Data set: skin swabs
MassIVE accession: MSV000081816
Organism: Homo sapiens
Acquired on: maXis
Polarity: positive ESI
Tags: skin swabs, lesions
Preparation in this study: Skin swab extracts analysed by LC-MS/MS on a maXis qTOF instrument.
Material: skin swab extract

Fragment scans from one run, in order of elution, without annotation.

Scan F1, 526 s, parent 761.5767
<peaks>
(99.0785,148)
(101.0943,141)
(103.0751,213)
(107.9690,154)
(115.0742,244)
(115.1092,127)
(117.0889,149)
(159.1349,237)
(173.1524,383)
(175.1328,481)
(205.1509,182)
(226.0939,146)
(233.1744,481)
(261.2221,203)
(333.2751,133)
(758.0270,132)
(758.5311,145)
(761.5714,1000)
</peaks>

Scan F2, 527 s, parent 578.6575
<peaks>
(115.1147,49)
(157.0849,39)
(175.1318,37)
(228.1201,34)
(239.0102,43)
(267.1545,38)
(280.2301,37)
(291.9944,54)
(298.3416,71)
(302.2057,55)
(309.1293,32)
(326.3768,38)
(374.7183,51)
(412.1459,50)
(529.3128,35)
(537.0731,44)
(538.2237,35)
(578.6644,1000)
</peaks>

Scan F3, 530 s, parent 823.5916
<peaks>
(117.0899,24)
(193.1413,12)
(228.1223,11)
(261.2160,30)
(265.2113,11)
(319.2648,12)
(440.9198,14)
(445.2695,16)
(473.2968,14)
(735.4976,11)
(737.4756,19)
(737.6328,11)
(738.4753,18)
(819.6144,12)
(820.6176,31)
(821.5825,19)
(821.9922,11)
(823.5897,1000)
</peaks>

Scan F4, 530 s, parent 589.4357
<peaks>
(98.0722,140)
(98.1031,156)
(101.0962,187)
(115.0733,214)
(115.1114,584)
(117.0881,1000)
(173.1193,276)
(173.1527,524)
(175.1319,744)
(231.1877,210)
(233.1735,249)
(291.2165,460)
(292.2115,115)
(309.2162,124)
(349.2579,116)
(407.3024,130)
(413.2892,112)
(587.5455,504)
</peaks>

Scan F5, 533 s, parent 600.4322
<peaks>
(81.0291,158)
(101.0948,114)
(115.1095,710)
(117.0900,436)
(173.1505,1000)
(175.1321,171)
(185.1320,192)
(214.1533,410)
(231.1933,311)
(233.1743,193)
(243.1757,283)
(272.1931,201)
(289.2347,132)
(347.2772,256)
(372.2414,78)
(427.3122,75)
(429.2821,116)
(561.3904,97)
</peaks>

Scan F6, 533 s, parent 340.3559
<peaks>
(98.9841,131)
(102.0920,101)
(128.1040,96)
(129.0804,89)
(159.1563,106)
(237.0604,94)
(256.1125,94)
(297.3493,50)
(298.3040,96)
(303.2950,80)
(315.0562,22)
(338.3360,252)
(340.3546,1000)
</peaks>

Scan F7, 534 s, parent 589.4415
<peaks>
(97.0992,84)
(99.0777,114)
(101.0946,121)
(115.1105,734)
(117.0893,1000)
(118.0937,107)
(173.1509,797)
(174.1400,100)
(175.1308,812)
(176.1333,125)
(217.1744,73)
(233.1727,478)
(234.1801,93)
(291.2156,223)
(292.2164,101)
(309.2267,81)
(349.2603,123)
(587.5485,151)
</peaks>

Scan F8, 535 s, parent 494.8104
<peaks>
(98.9833,474)
(127.1471,519)
(140.0671,667)
(172.8585,519)
(246.8042,652)
(267.2370,600)
(275.8065,823)
(285.7880,533)
(293.1175,644)
(309.8117,467)
(318.7843,548)
(327.2447,919)
(363.7974,467)
(365.1563,489)
(413.3167,541)
(450.9602,667)
(471.7936,763)
(475.3801,1000)
</peaks>

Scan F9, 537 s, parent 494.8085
<peaks>
(98.9824,567)
(142.0098,528)
(201.8634,378)
(219.1759,511)
(228.1134,494)
(246.8050,433)
(268.2723,400)
(287.7931,361)
(301.1308,433)
(316.8097,406)
(325.8195,422)
(379.8007,400)
(406.7985,467)
(413.3251,428)
(426.8066,706)
(475.3915,483)
(489.8052,1000)
(489.8394,544)
</peaks>

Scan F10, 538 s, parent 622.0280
<peaks>
(173.1117,132)
(185.0762,111)
(225.9268,111)
(228.1192,197)
(272.9442,114)
(274.9316,200)
(293.2224,122)
(302.9958,113)
(324.8334,141)
(367.2688,162)
(401.0044,202)
(413.2154,175)
(505.3456,130)
(540.0104,257)
(591.8582,149)
(619.4171,116)
(619.9354,195)
(622.0286,1000)
</peaks>

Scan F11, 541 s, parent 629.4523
<peaks>
(81.0409,213)
(115.1088,561)
(117.0890,732)
(142.1262,229)
(173.1527,1000)
(175.1290,275)
(214.1654,242)
(243.1931,231)
(289.2230,229)
(291.2223,466)
(313.1895,277)
(330.2361,242)
(347.2783,437)
(369.2628,248)
(371.2355,294)
(429.2827,246)
(561.3983,240)
(627.5974,229)
</peaks>

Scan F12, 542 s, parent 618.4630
<peaks>
(101.0946,75)
(115.1086,722)
(117.0908,1000)
(118.0925,146)
(159.1344,69)
(173.1508,769)
(174.1483,84)
(175.1326,707)
(231.1927,88)
(233.1729,594)
(234.1768,71)
(291.2128,160)
(292.2162,136)
(349.2547,125)
(350.2560,82)
(407.2993,99)
(411.9785,81)
(465.3382,120)
</peaks>

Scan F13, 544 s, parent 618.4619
<peaks>
(115.0733,174)
(115.1110,872)
(116.1107,97)
(117.0888,839)
(118.0947,91)
(157.1205,177)
(159.1335,199)
(173.1160,158)
(173.1522,891)
(174.1625,124)
(175.1309,1000)
(231.1933,120)
(233.1734,733)
(234.1804,109)
(291.2164,258)
(349.2529,199)
(407.2982,144)
(465.3415,109)
</peaks>

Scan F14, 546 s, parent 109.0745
<peaks>
(109.0762,1000)
</peaks>

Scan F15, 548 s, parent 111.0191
<peaks>
(79.9943,1000)
(100.0112,220)
</peaks>

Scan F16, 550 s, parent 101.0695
<peaks>
(100.0733,255)
(101.0680,1000)
</peaks>

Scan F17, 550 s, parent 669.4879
<peaks>
(99.0806,588)
(228.1205,657)
(238.1433,809)
(281.0480,519)
(292.7071,534)
(296.0019,512)
(297.1414,695)
(330.7332,763)
(341.0122,534)
(385.2466,580)
(429.0865,565)
(431.0887,1000)
(447.2843,512)
(499.3880,565)
(586.9638,978)
(659.9731,534)
(666.9793,733)
(667.4447,741)
</peaks>

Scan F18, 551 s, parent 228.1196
<peaks>
(155.9761,63)
(169.1967,19)
(182.9606,90)
(193.1954,75)
(200.9731,122)
(228.1173,1000)
</peaks>

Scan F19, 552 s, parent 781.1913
<peaks>
(117.0920,654)
(187.1119,745)
(233.1713,600)
(237.1735,709)
(269.0020,673)
(372.1139,609)
(373.1231,818)
(461.2715,709)
(467.1568,718)
(483.2964,773)
(532.3193,673)
(549.3656,654)
(605.1981,636)
(622.5228,636)
(721.8514,800)
(723.4324,700)
(728.0031,755)
(779.5023,1000)
</peaks>

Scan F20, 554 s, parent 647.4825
<peaks>
(102.0969,80)
(115.1093,405)
(115.1439,72)
(116.1125,147)
(117.0899,991)
(118.0926,115)
(173.1519,1000)
(174.1581,254)
(175.1302,663)
(176.1312,147)
(231.1975,271)
(233.1708,335)
(234.1750,88)
(291.2119,126)
(350.2571,71)
(465.3528,102)
(470.3351,76)
(645.4535,75)
</peaks>

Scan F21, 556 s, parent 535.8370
<peaks>
(98.9829,169)
(221.1487,150)
(228.1181,222)
(274.7981,243)
(281.2911,188)
(282.2738,671)
(299.3022,250)
(318.7872,267)
(319.8201,147)
(354.8188,194)
(408.7816,424)
(469.8010,253)
(471.7964,476)
(487.8267,239)
(489.8036,1000)
(490.8018,150)
(505.8192,172)
(507.8305,159)
</peaks>

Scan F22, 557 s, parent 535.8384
<peaks>
(246.8030,346)
(262.7973,209)
(273.7936,192)
(274.7977,228)
(274.8205,200)
(281.2849,430)
(282.2766,1000)
(318.7876,293)
(336.8062,213)
(337.8071,354)
(355.0337,190)
(363.7871,734)
(365.1732,243)
(408.7884,361)
(426.8031,283)
(471.7842,316)
(489.8082,687)
(507.8226,236)
</peaks>

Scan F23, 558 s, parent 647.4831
<peaks>
(101.0961,163)
(115.1105,1000)
(117.0894,999)
(118.0939,157)
(157.1202,152)
(173.1505,997)
(174.1374,117)
(174.1530,135)
(175.1303,843)
(228.1180,156)
(231.1948,563)
(233.1717,520)
(234.1777,152)
(289.2351,135)
(291.2165,252)
(349.2525,238)
(407.2972,175)
(581.4199,136)
</peaks>

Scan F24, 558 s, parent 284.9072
<peaks>
(170.1912,45)
(199.1719,351)
(202.0530,208)
(215.8822,198)
(228.1178,821)
(230.8599,133)
(233.8943,221)
(235.8898,182)
(243.8954,487)
(245.8757,266)
(256.9111,260)
(261.8962,1000)
(262.8927,221)
(263.8910,153)
</peaks>

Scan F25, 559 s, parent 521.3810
<peaks>
(98.9829,139)
(229.1225,99)
(257.1013,104)
(299.0586,230)
(300.0589,81)
(310.0410,101)
(322.0174,137)
(355.2792,139)
(355.9990,100)
(358.2843,96)
(377.2701,217)
(443.2072,117)
(464.0203,89)
(499.1105,82)
(501.0626,159)
(504.1358,85)
(519.2402,109)
(521.3782,1000)
</peaks>

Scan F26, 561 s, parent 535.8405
<peaks>
(274.8023,236)
(282.2777,463)
(283.2737,227)
(318.7999,470)
(319.7994,402)
(336.7980,267)
(363.7933,243)
(379.8020,409)
(381.7994,483)
(408.7899,510)
(426.7961,854)
(453.7932,299)
(471.8016,371)
(489.7418,200)
(489.8076,1000)
(490.7997,247)
(494.8090,259)
(496.8257,218)
</peaks>

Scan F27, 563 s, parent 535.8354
<peaks>
(218.8947,185)
(246.9437,161)
(274.8043,220)
(281.2912,267)
(282.2710,341)
(283.2808,193)
(290.7956,159)
(318.7878,190)
(363.7894,151)
(365.2714,147)
(381.8008,203)
(406.7914,191)
(408.8030,220)
(426.7973,200)
(453.7804,284)
(471.7921,570)
(489.8054,1000)
(490.8009,190)
</peaks>

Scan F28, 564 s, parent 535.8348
<peaks>
(246.8080,409)
(273.7922,214)
(281.2944,236)
(282.2769,591)
(299.2923,291)
(316.7923,240)
(318.7880,404)
(363.7825,365)
(381.8073,384)
(408.7873,468)
(426.8050,232)
(453.7878,294)
(471.7977,507)
(487.8069,318)
(489.8059,1000)
(490.8089,386)
(505.8318,277)
(512.8196,236)
</peaks>

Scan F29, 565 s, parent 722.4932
<peaks>
(184.0741,79)
(327.0415,75)
(327.0756,259)
(383.1414,475)
(384.1418,154)
(439.2028,507)
(440.2050,282)
(495.1818,110)
(495.2645,1000)
(496.2646,247)
(497.2769,161)
(551.3361,556)
(552.3425,133)
(607.3907,584)
(608.3940,222)
(663.4523,626)
(664.4549,525)
(685.4415,504)
</peaks>

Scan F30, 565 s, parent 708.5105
<peaks>
(173.1513,218)
(173.1620,203)
(292.3119,190)
(367.0510,183)
(384.1357,210)
(439.2016,244)
(487.2422,186)
(495.2614,616)
(551.3300,921)
(552.3309,443)
(555.3502,199)
(607.3875,566)
(608.3871,293)
(663.4567,878)
(664.4532,360)
(665.4517,317)
(706.6831,207)
(708.5087,1000)
</peaks>

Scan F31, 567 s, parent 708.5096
<peaks>
(115.1108,140)
(117.0879,215)
(175.1335,234)
(242.2062,146)
(269.0286,128)
(383.1304,345)
(439.2010,315)
(495.2621,568)
(551.3287,567)
(607.3842,151)
(608.3875,142)
(663.4575,470)
(664.4540,349)
(669.4554,176)
(687.4686,139)
(688.4739,139)
(706.4683,129)
(708.5114,1000)
</peaks>

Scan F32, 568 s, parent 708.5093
<peaks>
(117.0911,440)
(119.0964,305)
(156.1221,356)
(173.1501,880)
(232.1872,353)
(280.2715,309)
(291.2226,320)
(327.0821,349)
(426.2623,327)
(440.2079,458)
(495.2546,880)
(552.3342,480)
(607.3835,298)
(608.4030,411)
(663.4600,1000)
(706.4747,324)
(706.9515,466)
(708.5079,949)
</peaks>

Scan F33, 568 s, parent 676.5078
<peaks>
(115.1092,885)
(117.0887,1000)
(173.1500,947)
(174.1527,156)
(175.1322,538)
(175.1882,88)
(176.1371,100)
(189.1477,86)
(223.1436,92)
(231.1999,158)
(232.0022,79)
(233.1722,272)
(234.1984,75)
(239.1070,77)
(291.2180,242)
(349.2564,106)
(407.3000,145)
(465.3423,91)
</peaks>

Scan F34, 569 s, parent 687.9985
<peaks>
(95.0845,100)
(115.1101,543)
(117.0905,275)
(173.1499,1000)
(174.1539,136)
(214.1546,140)
(231.1935,133)
(233.1739,110)
(243.1721,101)
(255.1617,105)
(289.2342,265)
(301.2065,105)
(311.2178,120)
(347.2755,118)
(371.2392,231)
(429.2809,170)
(685.4330,181)
(686.4385,120)
</peaks>

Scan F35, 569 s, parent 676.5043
<peaks>
(101.0937,128)
(115.0733,397)
(115.1103,648)
(117.0873,887)
(119.0966,104)
(159.1366,137)
(173.1510,975)
(173.1808,149)
(174.1497,287)
(175.1330,1000)
(175.1650,121)
(231.1907,158)
(233.1716,526)
(261.0505,142)
(269.1313,120)
(291.2174,253)
(349.2602,297)
(407.2947,144)
</peaks>

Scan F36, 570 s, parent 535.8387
<peaks>
(256.0557,244)
(274.7944,277)
(281.2953,233)
(282.2772,569)
(288.8003,246)
(289.7884,277)
(299.2984,333)
(318.7900,1000)
(334.8065,310)
(363.7862,521)
(381.8000,539)
(408.7926,746)
(426.7914,418)
(453.7805,256)
(454.7812,297)
(471.7850,297)
(487.8608,344)
(489.8010,551)
</peaks>

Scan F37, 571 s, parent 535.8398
<peaks>
(262.8509,274)
(273.7837,403)
(274.7975,264)
(282.2784,788)
(299.3119,372)
(316.7973,256)
(317.8414,261)
(318.7877,359)
(336.8045,576)
(363.7839,532)
(379.7785,300)
(408.7763,393)
(426.7853,297)
(453.7961,413)
(469.7993,274)
(471.7881,447)
(489.8011,1000)
(491.8310,271)
</peaks>

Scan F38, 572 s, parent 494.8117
<peaks>
(215.0854,298)
(244.0639,270)
(246.7970,464)
(288.7914,325)
(290.8039,367)
(318.7780,1000)
(319.8057,280)
(337.8057,304)
(367.9133,280)
(380.8043,273)
(408.7872,550)
(430.1644,273)
(453.1837,318)
(453.7870,374)
(472.7927,325)
(473.8394,273)
(489.8029,716)
(494.8129,318)
</peaks>

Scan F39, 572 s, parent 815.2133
<peaks>
(167.0484,97)
(221.0814,140)
(239.0903,127)
(266.9943,108)
(281.0459,415)
(282.0483,137)
(286.0063,101)
(299.0596,329)
(300.0623,92)
(326.9641,143)
(355.0676,1000)
(356.0726,257)
(357.0599,368)
(359.0212,117)
(415.0363,147)
(429.0829,155)
(503.1048,124)
(577.1371,90)
</peaks>

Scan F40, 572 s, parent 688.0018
<peaks>
(101.0933,581)
(102.0952,609)
(115.1106,625)
(117.0896,962)
(173.1548,1000)
(174.1539,549)
(175.1301,556)
(185.1300,311)
(191.1341,311)
(214.1350,394)
(231.1871,901)
(243.1569,346)
(301.2225,352)
(443.2613,336)
(561.3831,324)
(684.6490,324)
(685.6426,498)
(686.4238,321)
</peaks>

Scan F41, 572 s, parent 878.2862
<peaks>
(98.0781,656)
(101.0578,596)
(147.0982,583)
(209.0107,570)
(225.0410,1000)
(233.1683,649)
(235.1627,543)
(285.2370,523)
(350.2604,563)
(360.8381,457)
(373.0992,517)
(381.2901,629)
(429.2829,517)
(513.2134,457)
(760.0183,490)
(799.5316,523)
(831.6078,430)
(852.1290,570)
</peaks>

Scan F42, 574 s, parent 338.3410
<peaks>
(97.0245,556)
(156.1360,571)
(170.1455,564)
(189.0064,528)
(252.1387,500)
(260.8985,472)
(262.0412,486)
(268.2643,416)
(268.8564,225)
(280.2740,662)
(303.3097,535)
(321.3182,1000)
(322.3147,669)
</peaks>

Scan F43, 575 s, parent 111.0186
<peaks>
(91.0055,494)
(97.0059,378)
(111.0182,1000)
</peaks>

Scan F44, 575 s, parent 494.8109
<peaks>
(228.1274,198)
(234.8065,187)
(246.7881,310)
(257.1481,158)
(274.7910,170)
(280.1341,161)
(317.7903,214)
(319.7919,282)
(337.7850,205)
(363.7815,184)
(408.7651,226)
(415.7995,214)
(422.9827,168)
(453.8000,354)
(455.8201,193)
(469.8219,303)
(471.8080,208)
(489.8141,1000)
</peaks>

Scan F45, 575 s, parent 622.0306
<peaks>
(129.0926,160)
(202.1045,203)
(228.1301,158)
(232.0586,118)
(281.9994,156)
(296.2627,205)
(300.1081,179)
(328.9991,182)
(330.8423,116)
(341.2567,200)
(409.1417,177)
(452.2003,139)
(493.3946,118)
(544.3474,118)
(574.1577,144)
(576.9397,144)
(598.9806,193)
(622.0327,1000)
</peaks>

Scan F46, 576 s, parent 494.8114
<peaks>
(81.0277,175)
(244.8365,148)
(274.8072,186)
(316.7910,152)
(318.8022,212)
(336.7967,148)
(363.7863,195)
(379.7851,173)
(407.0754,141)
(426.7878,150)
(465.7866,154)
(471.7985,265)
(471.9857,164)
(472.0442,150)
(489.8059,1000)
(490.8022,288)
(492.0025,167)
(492.9852,177)
</peaks>

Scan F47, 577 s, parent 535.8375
<peaks>
(172.8623,247)
(273.7930,259)
(282.2856,1000)
(290.7964,324)
(316.7966,172)
(318.7900,748)
(363.7931,510)
(364.9752,173)
(379.7878,338)
(381.8005,219)
(408.7869,587)
(427.8089,294)
(452.9634,172)
(471.7965,392)
(472.7920,280)
(477.4071,175)
(489.8059,998)
(510.8259,200)
</peaks>

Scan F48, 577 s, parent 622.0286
<peaks>
(239.9444,127)
(246.9173,118)
(266.9650,131)
(273.7979,129)
(275.0108,116)
(298.0307,112)
(298.1165,148)
(311.9555,99)
(318.0330,169)
(349.1169,173)
(356.3449,142)
(433.4365,110)
(449.0672,99)
(574.4053,188)
(597.0247,137)
(599.0176,102)
(602.5797,157)
(622.0314,1000)
</peaks>

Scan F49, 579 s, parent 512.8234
<peaks>
(125.0886,365)
(190.9100,330)
(235.0166,264)
(255.2490,201)
(262.0418,349)
(278.0296,264)
(280.1113,217)
(282.2838,211)
(299.0400,223)
(310.3000,286)
(318.7864,308)
(322.0075,211)
(387.2180,302)
(473.8263,314)
(489.2010,261)
(489.7968,292)
(490.8097,362)
(510.4995,1000)
</peaks>

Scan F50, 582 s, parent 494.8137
<peaks>
(174.0717,240)
(192.0191,259)
(211.1304,328)
(227.8126,230)
(228.1203,375)
(246.8096,252)
(250.9192,224)
(273.7829,451)
(291.8097,224)
(316.8007,413)
(318.7905,1000)
(339.1636,353)
(408.7886,454)
(457.1755,237)
(471.7972,663)
(489.8029,413)
(493.2951,230)
(494.8123,237)
</peaks>

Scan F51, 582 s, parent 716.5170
<peaks>
(81.0308,76)
(101.0927,91)
(115.1091,658)
(116.1107,99)
(117.0909,144)
(173.1510,1000)
(174.1598,95)
(214.1568,161)
(231.1920,338)
(233.1750,166)
(235.1739,78)
(243.1767,172)
(274.7038,76)
(289.2399,107)
(359.2590,71)
(485.3354,71)
(504.3518,76)
(617.4280,80)
</peaks>

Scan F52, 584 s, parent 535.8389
<peaks>
(219.9124,168)
(228.1170,216)
(272.8012,194)
(274.8060,532)
(282.2800,922)
(283.2776,171)
(299.3039,267)
(308.8066,176)
(318.7867,708)
(319.7993,214)
(363.7829,405)
(408.7869,304)
(426.7910,179)
(469.8020,302)
(471.7916,508)
(487.8109,469)
(489.8016,1000)
(512.8183,183)
</peaks>

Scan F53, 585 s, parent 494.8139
<peaks>
(126.0680,285)
(139.1463,276)
(163.0132,242)
(272.8087,245)
(273.7870,239)
(274.7965,324)
(291.8064,236)
(316.8007,297)
(318.7928,1000)
(318.8315,315)
(336.8047,273)
(408.7818,439)
(451.7867,270)
(453.7722,352)
(471.7860,591)
(472.8115,258)
(487.8188,239)
(489.8120,597)
</peaks>

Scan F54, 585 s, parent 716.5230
<peaks>
(81.0253,98)
(101.0939,224)
(115.1097,468)
(117.0900,240)
(117.1158,98)
(173.1523,1000)
(174.1567,130)
(175.1290,213)
(214.1494,121)
(231.1952,346)
(233.1737,302)
(243.1753,281)
(269.7273,114)
(289.2340,94)
(313.1980,105)
(549.4144,251)
(550.4103,117)
(713.6732,102)
</peaks>

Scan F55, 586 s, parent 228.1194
<peaks>
(118.9642,103)
(145.9550,114)
(156.9849,132)
(163.9660,111)
(200.9777,152)
(201.9651,125)
(210.1031,111)
(211.0794,163)
(211.1195,69)
(226.1068,174)
(228.1173,1000)
</peaks>

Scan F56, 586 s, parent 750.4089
<peaks>
(115.0702,64)
(228.1236,64)
(265.2722,49)
(286.0288,52)
(305.0472,56)
(333.0748,62)
(401.1887,52)
(447.3142,60)
(499.3612,54)
(541.9423,56)
(653.3185,54)
(691.0087,52)
(693.3393,95)
(695.3593,91)
(709.3774,1000)
(710.3802,341)
(711.3757,388)
(712.3800,53)
</peaks>

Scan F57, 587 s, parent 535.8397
<peaks>
(172.8553,260)
(246.8088,226)
(274.8001,332)
(282.2750,761)
(289.7848,380)
(290.7926,215)
(299.3062,253)
(318.7960,418)
(363.7917,457)
(379.7867,255)
(381.8013,479)
(408.7859,327)
(426.7950,218)
(453.7818,437)
(471.8007,369)
(487.8072,235)
(489.8064,1000)
(490.8127,233)
</peaks>

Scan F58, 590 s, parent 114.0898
<peaks>
(86.0612,140)
(114.0888,1000)
</peaks>

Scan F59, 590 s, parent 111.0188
<peaks>
(100.0082,182)
(100.8810,303)
(106.0152,990)
(109.0179,707)
(111.0153,1000)
</peaks>

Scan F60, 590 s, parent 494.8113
<peaks>
(98.9857,266)
(172.8607,320)
(200.8728,386)
(201.8087,253)
(215.7890,367)
(290.8129,279)
(306.2181,263)
(318.7933,972)
(319.7957,250)
(325.8145,329)
(336.8072,339)
(397.7976,263)
(408.7776,240)
(409.7853,253)
(453.7881,446)
(469.8130,345)
(475.4091,279)
(489.8051,1000)
</peaks>

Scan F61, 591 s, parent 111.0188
<peaks>
(91.0051,641)
(100.0079,605)
(111.0203,1000)
</peaks>

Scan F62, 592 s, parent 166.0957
<peaks>
(124.0832,447)
(166.0956,1000)
</peaks>

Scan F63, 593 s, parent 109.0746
<peaks>
(99.0086,280)
(109.0751,1000)
</peaks>

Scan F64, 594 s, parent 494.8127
<peaks>
(155.8801,223)
(218.8667,349)
(219.0427,298)
(223.8739,223)
(299.1259,301)
(304.0662,244)
(318.7911,1000)
(343.1017,241)
(393.2784,214)
(399.9454,211)
(408.7844,473)
(413.3222,235)
(453.7874,265)
(465.8222,295)
(469.7936,488)
(478.1482,211)
(489.8024,882)
(492.5529,232)
</peaks>

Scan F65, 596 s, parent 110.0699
<peaks>
(80.9404,46)
(82.9359,59)
(110.0696,1000)
</peaks>

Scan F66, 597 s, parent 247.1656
<peaks>
(124.0841,1000)
(125.0845,38)
(165.1075,59)
(191.0994,49)
(206.1370,151)
(247.1625,553)
</peaks>

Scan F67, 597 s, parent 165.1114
<peaks>
(119.9747,69)
(123.0921,51)
(124.0913,55)
(125.0816,253)
(125.9803,39)
(136.1056,73)
(143.9917,56)
(145.9583,52)
(153.9529,38)
(165.1097,1000)
</peaks>

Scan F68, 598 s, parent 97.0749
<peaks>
(97.0719,1000)
</peaks>

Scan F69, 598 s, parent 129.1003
<peaks>
(88.9540,149)
(94.9457,129)
(99.9672,111)
(100.9541,181)
(101.9825,135)
(108.9583,111)
(116.9711,144)
(117.9610,141)
(117.9773,386)
(118.9658,1000)
(119.9704,464)
(120.9604,143)
</peaks>

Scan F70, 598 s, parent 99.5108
<peaks>
(74.9342,370)
(77.9991,383)
(78.9989,740)
(79.9949,415)
(83.9968,304)
(87.0018,364)
(88.0025,1000)
(88.9977,188)
(91.0042,129)
(96.0024,107)
(97.0083,900)
(98.0064,468)
</peaks>

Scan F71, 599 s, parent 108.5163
<peaks>
(78.0010,883)
(87.0032,976)
(89.0058,400)
(90.9587,283)
(96.0083,55)
(98.0126,1000)
(99.0115,348)
(99.8709,121)
(99.9436,210)
(104.0328,352)
</peaks>

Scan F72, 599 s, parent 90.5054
<peaks>
(77.9961,270)
(78.9967,521)
(79.9936,341)
(82.9940,299)
(83.9944,512)
(84.9963,335)
(87.0032,584)
(87.9417,150)
(88.0022,1000)
</peaks>

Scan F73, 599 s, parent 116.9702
<peaks>
(74.9287,311)
(76.9317,239)
(92.9475,267)
(94.9404,223)
(108.9563,590)
(116.9713,1000)
</peaks>

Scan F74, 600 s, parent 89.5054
<peaks>
(77.9961,287)
(78.9974,84)
(87.0027,1000)
(87.0234,76)
</peaks>
